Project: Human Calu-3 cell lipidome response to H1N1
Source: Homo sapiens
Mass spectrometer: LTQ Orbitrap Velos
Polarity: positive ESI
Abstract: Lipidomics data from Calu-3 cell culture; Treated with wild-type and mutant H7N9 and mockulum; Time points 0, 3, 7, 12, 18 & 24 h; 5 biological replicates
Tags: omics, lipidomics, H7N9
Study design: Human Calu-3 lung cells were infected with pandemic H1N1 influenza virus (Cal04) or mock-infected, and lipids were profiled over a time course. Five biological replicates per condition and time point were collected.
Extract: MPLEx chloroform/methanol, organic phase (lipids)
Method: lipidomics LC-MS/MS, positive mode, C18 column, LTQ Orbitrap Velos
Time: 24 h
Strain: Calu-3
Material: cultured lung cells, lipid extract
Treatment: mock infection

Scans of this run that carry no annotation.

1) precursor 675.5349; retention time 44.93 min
<mass_to_charge>184.0069 307.1159 345.1136 381.3625 421.4559 429.2670 465.1458 485.4934 554.9710 588.5364 612.3244 616.7052 619.3301 657.5126 663.2039</mass_to_charge>
<rel_int>100 13 18 6 8 17 6 2 4 11 4 23 10 8 35</rel_int>

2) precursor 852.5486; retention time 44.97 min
<mass_to_charge>375.1691 384.2051 560.4689 634.4520 642.0817 682.1404 685.7048 765.6213 778.5492 793.6246 808.7394 810.2300 824.7057 833.9651 834.6993 845.6353</mass_to_charge>
<rel_int>9 15 33 80 24 28 17 22 28 23 16 21 43 10 100 25</rel_int>

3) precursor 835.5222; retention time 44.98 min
<mass_to_charge>184.0387 313.3542 428.9293 478.6728 575.5211 579.3855 581.5166 593.6185 636.6244 647.5138 684.1874 693.0306 748.4666 749.4696 776.6133 777.4033 791.7682 817.5831</mass_to_charge>
<rel_int>36 9 14 18 26 17 12 25 28 11 38 21 15 35 23 9 9 100</rel_int>

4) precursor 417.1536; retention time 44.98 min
<mass_to_charge>91.0530 133.0993 147.0186 147.1147 159.0782 161.1303 165.0288 189.1609 210.9886 215.1398 223.0484 228.9991 241.0585 271.2019 279.1105 305.0294 361.0915 417.1530</mass_to_charge>
<rel_int>1 1 2 20 2 2 2 2 1 4 6 26 1 1 5 5 12 100</rel_int>

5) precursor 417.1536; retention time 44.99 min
<mass_to_charge>147.0835 159.0685 164.9852 187.0559 205.1173 210.9324 215.0778 221.1188 222.9806 228.9534 271.2164 279.0862 297.2516 304.9965 335.1504 353.1903 361.0875 399.3153</mass_to_charge>
<rel_int>3 3 3 3 2 3 24 2 16 16 7 59 2 27 43 2 100 5</rel_int>

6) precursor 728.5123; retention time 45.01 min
<mass_to_charge>184.0323 388.2945 389.1908 488.3833 511.2575 569.5444 602.5374 617.0972 620.1160 663.4059 668.6410 673.5453 684.2263 685.7080 687.5110 696.3851 701.3857 710.3832</mass_to_charge>
<rel_int>100 8 9 4 9 14 4 13 4 6 6 9 6 4 29 5 10 14</rel_int>

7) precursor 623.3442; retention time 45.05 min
<mass_to_charge>225.0868 226.0389 227.1063 229.0916 230.0995 239.0854 240.0845 337.2354 338.2792 339.3380 415.3039 416.2840 417.2312 481.1690 511.2382 566.3539 567.2902 623.3527</mass_to_charge>
<rel_int>8 5 3 3 3 2 3 4 6 26 12 33 30 8 2 3 16 100</rel_int>

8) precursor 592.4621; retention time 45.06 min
<mass_to_charge>104.1057 124.9982 184.0706 229.1763 313.2693 592.4608</mass_to_charge>
<rel_int>100 4 18 4 2 42</rel_int>

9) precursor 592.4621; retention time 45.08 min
<mass_to_charge>229.1639 280.1509 292.3602 313.2971 364.4416 391.7610 409.4515 430.1853 502.6004 505.4360 514.4120 528.6326 533.4770 535.3757 562.2834 569.3971 574.3823 575.5349</mass_to_charge>
<rel_int>7 23 9 8 22 9 19 7 7 21 11 11 51 8 16 9 100 40</rel_int>

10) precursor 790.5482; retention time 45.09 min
<mass_to_charge>184.0558 297.0290 524.0750 525.3412 572.3287 595.3113 602.5085 603.7660 605.4977 607.1436 662.8639 706.6874 746.5176 747.6720 755.2635 772.5228 775.2761 778.4988</mass_to_charge>
<rel_int>93 51 22 52 74 9 38 20 100 20 34 31 16 22 17 17 24 21</rel_int>

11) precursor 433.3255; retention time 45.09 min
<mass_to_charge>98.9829 100.9872 149.0213 172.9743 208.9501 210.9470 212.9435 320.9154 322.9117 377.0887</mass_to_charge>
<rel_int>100 1 11 1 25 32 3 5 4 1</rel_int>

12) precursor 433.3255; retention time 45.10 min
<mass_to_charge>127.1572 141.1277 148.9878 208.9718 210.9529 275.1119 289.0837 293.0959 307.2441 318.9373 320.8791 321.9180 322.9010 323.8978 376.2386 377.1786 415.2942 416.3367</mass_to_charge>
<rel_int>5 10 6 5 8 15 13 3 3 14 100 9 73 5 3 5 8 6</rel_int>

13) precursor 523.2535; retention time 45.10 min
<mass_to_charge>91.0529 107.0478 117.0683 121.0631 129.0680 131.0475 131.0838 133.0630 141.0679 144.0550 145.0627 147.0784 159.0186 159.0781 215.0800 253.1185 256.2605</mass_to_charge>
<rel_int>1 44 4 3 2 5 16 4 2 3 4 3 21 100 11 1 1</rel_int>

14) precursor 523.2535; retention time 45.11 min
<mass_to_charge>107.0178 131.1519 141.0921 144.0831 147.0801 158.9688 211.1295 215.1090 253.1293 271.1354 284.3565 429.3212 435.5174 467.3117 479.3335 504.7669 505.4583</mass_to_charge>
<rel_int>3 6 3 1 3 100 1 39 43 5 1 1 2 2 1 10 10</rel_int>

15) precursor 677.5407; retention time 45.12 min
<mass_to_charge>104.1056 124.9981 184.0707 185.0742 186.0749</mass_to_charge>
<rel_int>1 4 100 29 13</rel_int>

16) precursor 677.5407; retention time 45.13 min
<mass_to_charge>166.8206 183.9995 184.9719 186.0854 201.2130 237.0501 246.1289 310.1836 347.3556 359.1820 398.7769 413.2561 422.2396 430.1998 496.0553 499.0142 659.5008 660.5359</mass_to_charge>
<rel_int>1 100 24 11 2 1 2 2 2 2 2 3 4 3 1 3 21 5</rel_int>

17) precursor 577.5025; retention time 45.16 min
<mass_to_charge>93.0686 95.0843 96.0876 97.0999 107.0841 109.0997 110.1030 121.0995 122.1029 123.1152 124.1185 135.1149 136.1181 137.1304 149.1302 263.2333 264.2365 577.5021</mass_to_charge>
<rel_int>16 78 22 23 13 49 17 23 11 32 14 24 9 17 12 9 12 100</rel_int>

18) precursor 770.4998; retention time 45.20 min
<mass_to_charge>184.0704 219.1711 334.1714 552.3347 770.4990</mass_to_charge>
<rel_int>10 1 21 39 100</rel_int>

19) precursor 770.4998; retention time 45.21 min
<mass_to_charge>334.1847 552.3851</mass_to_charge>
<rel_int>17 100</rel_int>

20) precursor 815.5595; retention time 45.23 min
<mass_to_charge>184.0882 276.9623 307.1684 423.3624 474.4690 541.4685 593.6641 597.1991 623.6825 673.1650 676.2870 717.6818 755.6254 797.5844 798.8311</mass_to_charge>
<rel_int>25 13 28 51 18 17 16 17 29 100 43 23 38 87 33</rel_int>

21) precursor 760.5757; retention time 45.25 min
<mass_to_charge>184.0006 341.1444 429.1642 496.3726 504.2706 505.2080 508.3478 520.4875 522.5358 547.3313 575.6398 619.6107 700.4307 702.5745 717.1311 728.6921 742.5876 743.6063</mass_to_charge>
<rel_int>100 1 2 2 2 5 2 5 3 2 2 13 1 3 1 2 62 3</rel_int>

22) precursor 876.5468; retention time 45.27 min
<mass_to_charge>323.0839 373.9484 538.8627 562.2939 608.4187 619.2640 691.8008 698.6262 705.5449 711.8452 755.8920 798.4409 800.6260 817.8899 820.2944 836.7386 858.6881 859.6372</mass_to_charge>
<rel_int>30 12 7 23 32 18 100 38 16 9 11 33 9 15 20 7 24 12</rel_int>

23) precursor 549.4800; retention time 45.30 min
<mass_to_charge>93.0688 95.0844 97.1000 107.0842 109.0998 111.1154 117.0085 121.0996 123.1153 135.1150 137.1307 149.1304 219.2078 237.2181 239.2332 313.2691 377.3915 549.4801</mass_to_charge>
<rel_int>10 68 27 10 47 17 10 39 28 33 16 14 10 19 12 7 8 100</rel_int>

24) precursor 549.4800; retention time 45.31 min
<mass_to_charge>135.0866 137.0567 149.1753 211.1759 219.1607 221.2352 237.1508 239.2212 265.1975 285.2988 293.2280 313.3215 341.2749 475.5587 513.5005 519.2332 531.5026 540.9207</mass_to_charge>
<rel_int>17 15 8 15 23 8 100 42 37 11 17 98 29 19 8 41 71 13</rel_int>

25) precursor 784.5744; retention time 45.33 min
<mass_to_charge>183.9574 445.2372 446.2071 459.2768 460.2039 538.5197 544.3560 566.4077 599.5427 642.8651 643.5510 686.6486 699.5496 723.4222 725.5699 726.5291 766.5887 767.5822</mass_to_charge>
<rel_int>34 3 8 5 9 2 5 3 39 4 9 3 3 3 7 3 100 7</rel_int>

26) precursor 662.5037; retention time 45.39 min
<mass_to_charge>184.0866 209.1368 272.8318 398.2543 426.4218 556.4730 564.4639 593.2593 607.5385 620.1357 626.4883 644.5305</mass_to_charge>
<rel_int>100 3 2 6 3 7 11 4 4 6 2 16</rel_int>

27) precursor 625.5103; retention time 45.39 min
<mass_to_charge>91.0531 93.0687 95.0844 97.1001 105.0686 107.0841 109.0998 117.0683 119.0841 121.0996 123.1152 131.0839 133.0994 135.1150 145.0991 147.1146 339.2847 625.5096</mass_to_charge>
<rel_int>31 33 72 20 26 29 47 19 37 41 21 29 31 30 19 16 75 100</rel_int>

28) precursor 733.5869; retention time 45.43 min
<mass_to_charge>184.0755 389.4313 405.2596 449.3219 459.4729 468.5742 524.8266 530.5411 592.9176 623.7599 635.6411 645.4841 661.2981 678.5056 714.7019 715.4993 716.8386 733.5878</mass_to_charge>
<rel_int>13 11 8 4 5 5 7 5 7 5 6 5 3 8 6 12 12 100</rel_int>

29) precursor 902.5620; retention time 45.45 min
<mass_to_charge>184.0702 200.2107 230.8353 266.2207 286.9860 304.9955 332.2998 359.1954 372.8118 463.2148 478.2733 485.1933 506.4324 519.1792 632.0388 657.2788 714.4940 897.0601</mass_to_charge>
<rel_int>32 7 4 5 100 8 5 5 5 5 5 10 4 6 5 5 5 5</rel_int>

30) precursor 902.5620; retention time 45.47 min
<mass_to_charge>286.9695 314.3087 517.4341 519.1768 524.0804 617.1425 639.7351 642.3975 659.3984 660.4847 731.6379 741.7946 762.5300 817.4683 866.4567 884.8655 885.6630 886.7781</mass_to_charge>
<rel_int>100 3 4 4 6 5 7 10 6 5 3 5 3 7 5 22 14 4</rel_int>
